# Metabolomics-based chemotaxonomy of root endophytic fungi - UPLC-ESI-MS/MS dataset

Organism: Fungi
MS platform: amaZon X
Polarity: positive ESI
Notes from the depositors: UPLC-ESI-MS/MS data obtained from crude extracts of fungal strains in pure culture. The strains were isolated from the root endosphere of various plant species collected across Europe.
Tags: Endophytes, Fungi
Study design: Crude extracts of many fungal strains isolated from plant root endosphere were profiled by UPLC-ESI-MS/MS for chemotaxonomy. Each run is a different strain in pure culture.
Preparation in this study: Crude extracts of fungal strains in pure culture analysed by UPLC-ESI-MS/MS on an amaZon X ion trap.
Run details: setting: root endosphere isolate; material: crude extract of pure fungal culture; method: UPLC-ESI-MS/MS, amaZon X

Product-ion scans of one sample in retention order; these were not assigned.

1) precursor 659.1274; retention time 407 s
++ 5 to 20%: 289.090 / 308.991 / 331.125 / 375.089 / 393.125 / 518.063 / 598.216 / 611.062 / 629.200 / 641.890
+++ 20 to 50%: 319.016 / 361.134 / 391.104 / 595.189 / 625.148 / 640.143 / 640.325 / 642.221 / 643.264
++++ over 50%: 340.975 / 639.163 / 641.205

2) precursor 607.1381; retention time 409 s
+ up to 5%: 315.030 / 528.260
++ 5 to 20%: 289.035 / 340.944 / 343.145 / 393.134 / 425.205 / 433.176 / 438.202 / 443.223 / 554.179 / 561.191 / 571.259 / 572.162 / 574.119 / 575.111 / 577.193 / 587.289 / 591.249
+++ 20 to 50%: 588.192 / 590.265
++++ over 50%: 589.226

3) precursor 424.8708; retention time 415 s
++ 5 to 20%: 197.111 / 205.015 / 209.113 / 265.075 / 267.167 / 274.038 / 281.125 / 283.099 / 289.081 / 295.113 / 311.157 / 325.178 / 335.179 / 377.258 / 387.207 / 389.404 / 395.218 / 408.097
+++ 20 to 50%: 406.290
++++ over 50%: 273.123 / 405.232 / 407.228

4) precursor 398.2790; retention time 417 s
+++ 20 to 50%: 133.045 / 245.084 / 252.991 / 271.052 / 305.271 / 315.035 / 327.287 / 338.183 / 351.171 / 355.228 / 357.276 / 362.153 / 378.192 / 378.416 / 379.983 / 381.251 / 383.310 / 385.397 / 388.100
++++ over 50%: 157.051 / 379.215 / 380.292

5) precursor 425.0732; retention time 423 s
++ 5 to 20%: 136.022 / 267.130 / 271.150 / 281.126 / 285.102 / 293.092 / 298.184 / 363.202 / 365.154 / 377.132 / 379.179 / 380.304 / 389.170 / 390.781 / 391.011 / 391.269 / 392.001 / 395.222 / 408.231
+++ 20 to 50%: 406.232
++++ over 50%: 405.270 / 407.239

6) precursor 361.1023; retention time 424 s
+ up to 5%: 131.078 / 171.055 / 191.136 / 232.071 / 294.078 / 344.123
++ 5 to 20%: 153.064 / 200.094 / 241.070 / 274.086 / 303.066 / 311.105 / 329.071 / 333.130 / 343.102
+++ 20 to 50%: 231.068 / 293.072
++++ over 50%: 199.080 / 273.071

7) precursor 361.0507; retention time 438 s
+ up to 5%: 191.110 / 231.991 / 258.995 / 293.173 / 294.120 / 331.125 / 343.012
++ 5 to 20%: 200.060 / 241.033 / 274.066 / 288.984 / 292.985 / 311.046 / 327.053 / 329.102 / 342.223
+++ 20 to 50%: 199.002 / 231.025
++++ over 50%: 273.062

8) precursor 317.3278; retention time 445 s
+ up to 5%: 237.744 / 239.772 / 285.037 / 289.116
++ 5 to 20%: 200.051 / 250.773 / 267.047 / 274.096 / 299.110
+++ 20 to 50%: 199.025 / 231.037
++++ over 50%: 273.030

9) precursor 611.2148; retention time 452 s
+ up to 5%: 242.178 / 314.998 / 334.116 / 343.117 / 373.269 / 552.292 / 593.980
++ 5 to 20%: 272.961 / 289.083 / 318.095 / 375.180 / 399.188 / 450.193 / 579.155 / 581.142 / 592.261 / 594.192
+++ 20 to 50%: 319.106 / 418.170
++++ over 50%: 317.108 / 417.144 / 449.175

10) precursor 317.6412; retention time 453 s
+ up to 5%: 109.089 / 175.084 / 215.241 / 226.897
++ 5 to 20%: 160.022 / 191.041 / 199.030 / 201.178 / 212.116 / 225.084 / 258.992 / 260.069 / 270.147 / 274.004 / 285.062 / 285.952 / 288.963 / 289.294 / 298.084
+++ 20 to 50%: 231.056 / 299.137
++++ over 50%: 273.044

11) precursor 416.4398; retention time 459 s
++ 5 to 20%: 153.024 / 175.227 / 218.047 / 235.150 / 241.176 / 259.172 / 277.195 / 302.042 / 303.056 / 305.172 / 346.102 / 352.169 / 354.314 / 371.197 / 379.199 / 385.121
+++ 20 to 50%: 362.162 / 380.174 / 397.237 / 399.179
++++ over 50%: 320.131 / 398.186

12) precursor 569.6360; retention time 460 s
+ up to 5%: 265.193 / 267.148 / 309.222 / 351.211 / 391.273 / 457.157 / 511.163 / 534.205 / 536.165 / 537.172 / 550.539
++ 5 to 20%: 211.152 / 269.191 / 353.158 / 508.148 / 510.251 / 550.187 / 551.270 / 552.259 / 553.204
+++ 20 to 50%: 509.277
++++ over 50%: 409.302

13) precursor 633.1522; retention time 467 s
++ 5 to 20%: 443.144 / 505.076 / 537.066 / 571.189 / 574.293
+++ 20 to 50%: 285.092 / 308.979 / 409.040 / 425.168 / 427.014 / 599.214 / 602.138 / 606.071 / 613.294 / 614.120 / 614.362 / 615.171 / 616.091
++++ over 50%: 313.037 / 341.037 / 601.095 / 605.192

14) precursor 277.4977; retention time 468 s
++ 5 to 20%: 132.084 / 163.079 / 164.995 / 165.172 / 168.998 / 220.075 / 221.173 / 231.084 / 240.084 / 248.036 / 259.959
+++ 20 to 50%: 107.061 / 147.088 / 148.970 / 161.128 / 177.043 / 189.055 / 203.084 / 241.146 / 245.165 / 260.213
++++ over 50%: 259.105

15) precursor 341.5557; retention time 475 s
+ up to 5%: 236.928 / 240.144 / 259.922 / 266.334 / 319.088
++ 5 to 20%: 189.085 / 199.055 / 215.069 / 215.883 / 229.022 / 268.046 / 279.139 / 281.112 / 285.178 / 297.129 / 299.090 / 323.122 / 328.049
+++ 20 to 50%: 258.981 / 310.030
++++ over 50%: 309.060 / 327.047

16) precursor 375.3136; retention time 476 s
+ up to 5%: 257.103 / 311.062 / 347.074
+++ 20 to 50%: 289.063 / 344.128
++++ over 50%: 343.123

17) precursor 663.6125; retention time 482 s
++ 5 to 20%: 344.125 / 345.138
++++ over 50%: 343.122

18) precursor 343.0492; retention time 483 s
++ 5 to 20%: 133.000 / 143.145 / 215.073 / 224.022 / 245.136 / 245.993 / 265.991 / 280.116 / 313.136 / 329.166
+++ 20 to 50%: 196.991 / 199.063 / 228.929 / 233.011 / 240.204 / 258.920 / 305.332 / 312.060
++++ over 50%: 214.997 / 229.207 / 247.015 / 311.008

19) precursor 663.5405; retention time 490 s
+ up to 5%: 337.086 / 376.077 / 437.201 / 495.187 / 534.090 / 549.307 / 601.145 / 633.698 / 654.647
++ 5 to 20%: 344.055 / 413.132 / 551.218 / 607.353 / 613.127 / 626.186 / 627.169 / 628.119 / 647.260
+++ 20 to 50%: 644.237 / 645.279
++++ over 50%: 343.100 / 646.264

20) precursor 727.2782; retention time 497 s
++ 5 to 20%: 346.109 / 347.053 / 375.027 / 375.251 / 405.157 / 415.075 / 441.099 / 497.241 / 643.217 / 694.293 / 707.581 / 708.266
+++ 20 to 50%: 345.068 / 404.105 / 513.222 / 668.162 / 682.369 / 709.145 / 725.398
++++ over 50%: 403.102 / 709.390 / 710.290

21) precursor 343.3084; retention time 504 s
+ up to 5%: 147.088 / 150.960 / 177.991 / 238.147 / 247.241 / 330.016 / 330.710
++ 5 to 20%: 171.089 / 216.083 / 222.772 / 229.070 / 258.803 / 259.094 / 312.059 / 323.160 / 331.181
+++ 20 to 50%: 199.039 / 214.999 / 283.085 / 315.076 / 329.070
++++ over 50%: 311.109

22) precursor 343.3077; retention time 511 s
+ up to 5%: 113.147 / 293.959 / 308.178 / 311.262 / 312.174 / 325.227 / 328.957
++ 5 to 20%: 152.966 / 200.083 / 215.019 / 215.967 / 230.091 / 232.024 / 239.130 / 247.124 / 262.065 / 283.151 / 293.224
+++ 20 to 50%: 311.018 / 315.125
++++ over 50%: 198.994 / 231.060

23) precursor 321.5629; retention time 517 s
+ up to 5%: 262.144 / 291.098
++ 5 to 20%: 113.117 / 178.087 / 209.095 / 261.115 / 271.118 / 290.065
++++ over 50%: 177.080 / 289.052

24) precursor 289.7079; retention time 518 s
+ up to 5%: 215.103 / 243.130
++ 5 to 20%: 113.081 / 178.045 / 262.066 / 272.113
+++ 20 to 50%: 261.111 / 271.067
++++ over 50%: 177.036

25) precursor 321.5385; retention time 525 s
+ up to 5%: 262.203 / 307.080
++ 5 to 20%: 113.086 / 178.070 / 209.118 / 271.131 / 290.055
+++ 20 to 50%: 261.116
++++ over 50%: 177.094 / 289.063

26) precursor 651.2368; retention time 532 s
++ 5 to 20%: 332.146 / 344.155
++++ over 50%: 331.127 / 343.088

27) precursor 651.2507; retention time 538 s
+ up to 5%: 341.121 / 633.190
++ 5 to 20%: 332.121
+++ 20 to 50%: 344.165
++++ over 50%: 331.142 / 343.131

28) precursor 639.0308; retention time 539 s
+ up to 5%: 271.183 / 300.317 / 431.073 / 545.086 / 563.201
++ 5 to 20%: 319.249 / 331.149 / 343.083 / 513.007 / 527.992 / 562.187 / 589.657 / 622.116
+++ 20 to 50%: 317.189 / 527.081 / 561.110 / 590.090 / 608.089 / 621.085
++++ over 50%: 318.321 / 589.076 / 607.088

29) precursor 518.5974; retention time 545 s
+ up to 5%: 502.288
++ 5 to 20%: 185.030 / 501.261
++++ over 50%: 184.043 / 500.264

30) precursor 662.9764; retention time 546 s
+ up to 5%: 537.140 / 625.200 / 643.871
++ 5 to 20%: 331.090 / 341.167 / 344.173 / 351.102 / 453.035 / 643.271
++++ over 50%: 343.132

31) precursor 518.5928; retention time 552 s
+ up to 5%: 502.352
+++ 20 to 50%: 184.069 / 501.288
++++ over 50%: 500.296

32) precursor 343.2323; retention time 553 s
+ up to 5%: 190.959 / 256.928 / 293.117 / 321.084
++ 5 to 20%: 123.076 / 131.047 / 137.115 / 152.986 / 187.241 / 190.053 / 200.095 / 228.933 / 240.209 / 311.928 / 315.241 / 316.098 / 326.211
+++ 20 to 50%: 231.017 / 246.065 / 311.051
++++ over 50%: 186.219 / 199.011

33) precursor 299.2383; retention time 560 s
++ 5 to 20%: 109.046 / 121.147 / 131.145 / 149.142 / 164.959 / 175.085 / 200.240 / 229.035 / 239.055 / 261.163 / 263.208 / 280.184 / 285.076 / 286.084 / 296.183
+++ 20 to 50%: 191.094 / 230.123 / 267.046 / 282.218
++++ over 50%: 198.990 / 231.053 / 279.196

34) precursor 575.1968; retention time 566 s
++ 5 to 20%: 300.128 / 555.318 / 556.288 / 557.133 / 558.164
++++ over 50%: 299.113

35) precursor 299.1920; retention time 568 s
++ 5 to 20%: 132.044 / 147.071 / 183.006 / 187.099 / 213.035 / 229.006 / 230.081 / 236.108 / 239.071 / 261.134 / 268.054 / 270.908 / 271.168 / 280.107 / 289.069
+++ 20 to 50%: 131.135 / 191.099 / 267.047 / 285.071
++++ over 50%: 199.010 / 231.057 / 279.231

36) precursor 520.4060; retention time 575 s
++ 5 to 20%: 185.056 / 503.299
++++ over 50%: 184.036 / 502.323

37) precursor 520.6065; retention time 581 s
+ up to 5%: 185.004
++ 5 to 20%: 503.269
++++ over 50%: 184.025 / 502.270

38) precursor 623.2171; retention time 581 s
++ 5 to 20%: 301.110 / 332.064 / 343.173 / 345.061 / 435.171 / 436.163 / 441.200 / 467.180 / 491.029 / 496.260 / 570.121
+++ 20 to 50%: 369.088 / 424.240 / 477.255 / 495.226 / 552.188 / 553.245 / 604.341 / 621.279
++++ over 50%: 423.171 / 551.145 / 569.188

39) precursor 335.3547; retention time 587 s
++ 5 to 20%: 303.062 / 317.083 / 319.112 / 331.146
+++ 20 to 50%: 271.272 / 292.149
++++ over 50%: 266.303

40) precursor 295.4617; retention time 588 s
+ up to 5%: 119.073 / 133.145 / 179.088 / 194.163 / 231.134
++ 5 to 20%: 137.104 / 141.188 / 250.214 / 278.151
+++ 20 to 50%: 193.101
++++ over 50%: 249.174 / 277.169

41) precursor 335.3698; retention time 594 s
++ 5 to 20%: 128.930 / 190.997 / 195.085 / 222.172 / 231.057 / 233.028 / 239.056 / 245.019 / 260.944 / 292.988 / 306.959 / 317.367
+++ 20 to 50%: 235.015 / 236.906 / 251.000 / 273.148 / 275.010 / 283.079 / 317.210 / 333.105
++++ over 50%: 315.079 / 331.118

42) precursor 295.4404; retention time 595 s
+ up to 5%: 119.047 / 276.167
++ 5 to 20%: 141.104 / 179.114 / 231.235 / 250.196 / 275.141 / 278.200
+++ 20 to 50%: 137.103 / 193.153
++++ over 50%: 249.219 / 277.164

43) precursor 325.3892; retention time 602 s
++ 5 to 20%: 131.063 / 150.937 / 158.946 / 191.059 / 200.153 / 215.066 / 228.087 / 240.936 / 244.059 / 255.950 / 258.018 / 293.125 / 294.079 / 307.112 / 323.228
+++ 20 to 50%: 229.018 / 232.019 / 242.087 / 311.062
++++ over 50%: 199.059 / 230.026 / 231.035

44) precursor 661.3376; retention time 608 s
++ 5 to 20%: 326.120 / 360.203
+++ 20 to 50%: 359.159
++++ over 50%: 325.115

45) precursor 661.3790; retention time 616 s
+ up to 5%: 341.142 / 439.189 / 471.180 / 581.242 / 613.139 / 631.204 / 643.172
++ 5 to 20%: 327.121 / 342.030 / 343.089 / 360.168 / 454.125 / 455.106 / 629.238 / 630.163 / 633.177 / 634.354 / 641.300
+++ 20 to 50%: 326.101 / 359.145 / 453.126
++++ over 50%: 325.117

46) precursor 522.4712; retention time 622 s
+ up to 5%: 273.087 / 395.280 / 418.323 / 491.146 / 494.281 / 506.167
++ 5 to 20%: 185.070 / 315.077 / 327.190 / 434.370 / 503.279 / 506.462
+++ 20 to 50%: 505.301
++++ over 50%: 184.027 / 504.300

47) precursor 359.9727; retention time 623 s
+ up to 5%: 155.956 / 163.149 / 186.092 / 199.046 / 231.095
++ 5 to 20%: 170.014 / 175.129 / 177.086 / 327.211 / 333.169
+++ 20 to 50%: 332.217 / 343.154
++++ over 50%: 342.178

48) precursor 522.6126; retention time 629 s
+ up to 5%: 506.308
+++ 20 to 50%: 184.019 / 505.320
++++ over 50%: 504.323

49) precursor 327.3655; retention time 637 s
+ up to 5%: 215.021 / 299.928
++ 5 to 20%: 131.107 / 150.959 / 158.990 / 199.915 / 213.069 / 214.053 / 216.989 / 225.053 / 232.062 / 246.082 / 268.022 / 296.084 / 297.959 / 313.160
+++ 20 to 50%: 191.044 / 229.120 / 230.039 / 295.083
++++ over 50%: 199.020 / 231.060

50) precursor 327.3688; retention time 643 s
+ up to 5%: 187.119 / 213.072 / 215.063 / 299.148 / 311.160
++ 5 to 20%: 158.993 / 186.176 / 191.027 / 192.112 / 200.071 / 229.103 / 232.052 / 246.037 / 248.064 / 267.099 / 296.053 / 313.109
+++ 20 to 50%: 131.138 / 230.045 / 295.131
++++ over 50%: 199.013 / 231.059

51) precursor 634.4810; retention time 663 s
+ up to 5%: 616.184
++ 5 to 20%: 328.152 / 330.120
++++ over 50%: 327.138 / 329.146

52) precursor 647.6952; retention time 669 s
+ up to 5%: 231.020 / 336.060 / 408.172 / 435.226 / 441.175 / 458.214 / 463.235 / 616.217 / 620.269
++ 5 to 20%: 328.176 / 343.119 / 344.135 / 395.223 / 407.178 / 411.104 / 457.230 / 615.240 / 629.316
+++ 20 to 50%: 327.128 / 440.196 / 619.255
++++ over 50%: 439.185

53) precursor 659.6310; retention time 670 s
++ 5 to 20%: 327.108 / 343.168 / 359.248 / 468.038 / 471.113 / 587.293 / 590.239 / 608.085 / 622.161 / 623.128 / 628.106 / 629.238 / 633.279 / 639.337 / 643.102
+++ 20 to 50%: 451.131 / 627.120 / 640.061 / 640.356 / 641.347 / 642.358
++++ over 50%: 453.166

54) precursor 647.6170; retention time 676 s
+ up to 5%: 457.260 / 587.158
++ 5 to 20%: 231.084 / 328.073 / 343.105 / 395.196 / 407.161 / 411.180 / 423.227 / 441.236 / 457.062 / 597.255 / 604.292 / 616.208 / 620.214 / 629.271 / 630.246
+++ 20 to 50%: 327.142 / 440.166 / 615.252 / 619.258
++++ over 50%: 439.195

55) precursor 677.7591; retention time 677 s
++ 5 to 20%: 231.059 / 359.094 / 395.166 / 421.141 / 425.139 / 439.215 / 454.182 / 507.175 / 526.186 / 617.258 / 645.294
+++ 20 to 50%: 455.169 / 467.186 / 469.100 / 495.175 / 525.148 / 527.172 / 646.173 / 650.230
++++ over 50%: 453.189 / 645.157 / 649.232

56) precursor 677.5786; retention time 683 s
+++ 20 to 50%: 437.157 / 439.161 / 471.155 / 475.124 / 495.161 / 507.227 / 514.311 / 515.295 / 527.149 / 563.178 / 647.229 / 649.290 / 659.267 / 661.287
++++ over 50%: 247.079 / 453.173 / 455.165 / 469.142 / 525.144 / 645.174 / 657.372 / 658.333

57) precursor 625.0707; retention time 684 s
++ 5 to 20%: 203.082 / 291.135 / 306.176 / 386.206 / 559.289 / 560.247 / 562.224 / 594.321 / 605.256 / 607.142 / 608.214
+++ 20 to 50%: 273.132 / 289.130 / 321.135 / 369.200 / 385.152 / 543.255 / 575.180 / 591.218 / 593.132
++++ over 50%: 305.133 / 561.216

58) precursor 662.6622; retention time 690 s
+ up to 5%: 451.144 / 551.207
++ 5 to 20%: 218.133 / 337.149 / 354.122 / 450.242
+++ 20 to 50%: 449.247 / 550.276
++++ over 50%: 336.153 / 549.225

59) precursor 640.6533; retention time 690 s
+ up to 5%: 186.079 / 215.130 / 459.286
++ 5 to 20%: 197.119 / 313.896 / 427.198 / 428.219 / 528.243 / 612.277
+++ 20 to 50%: 214.098 / 527.247
++++ over 50%: 196.124

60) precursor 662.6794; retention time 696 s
+ up to 5%: 455.112 / 467.214 / 551.235
++ 5 to 20%: 218.059 / 337.127 / 354.121 / 450.230
+++ 20 to 50%: 449.198 / 550.259
++++ over 50%: 336.151 / 549.243

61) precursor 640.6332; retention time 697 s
+ up to 5%: 268.104 / 327.201 / 484.405 / 607.300 / 613.155
++ 5 to 20%: 186.050 / 197.135 / 215.041 / 428.213 / 445.258 / 459.216 / 528.260 / 612.325 / 620.329 / 621.175 / 621.513 / 622.247 / 623.220
+++ 20 to 50%: 214.113 / 427.232 / 527.255
++++ over 50%: 196.116

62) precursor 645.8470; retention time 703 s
+ up to 5%: 229.061 / 297.133 / 456.187
++ 5 to 20%: 230.063 / 231.075 / 327.104 / 343.178 / 381.186 / 393.188 / 405.166 / 423.214 / 457.259 / 614.237 / 615.267 / 617.202 / 618.228 / 619.206
+++ 20 to 50%: 438.181 / 439.201 / 455.152 / 613.198
++++ over 50%: 437.185

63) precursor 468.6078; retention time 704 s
+ up to 5%: 329.266 / 370.328 / 412.297
++ 5 to 20%: 312.317 / 328.294
+++ 20 to 50%: 311.294 / 369.345
++++ over 50%: 368.342
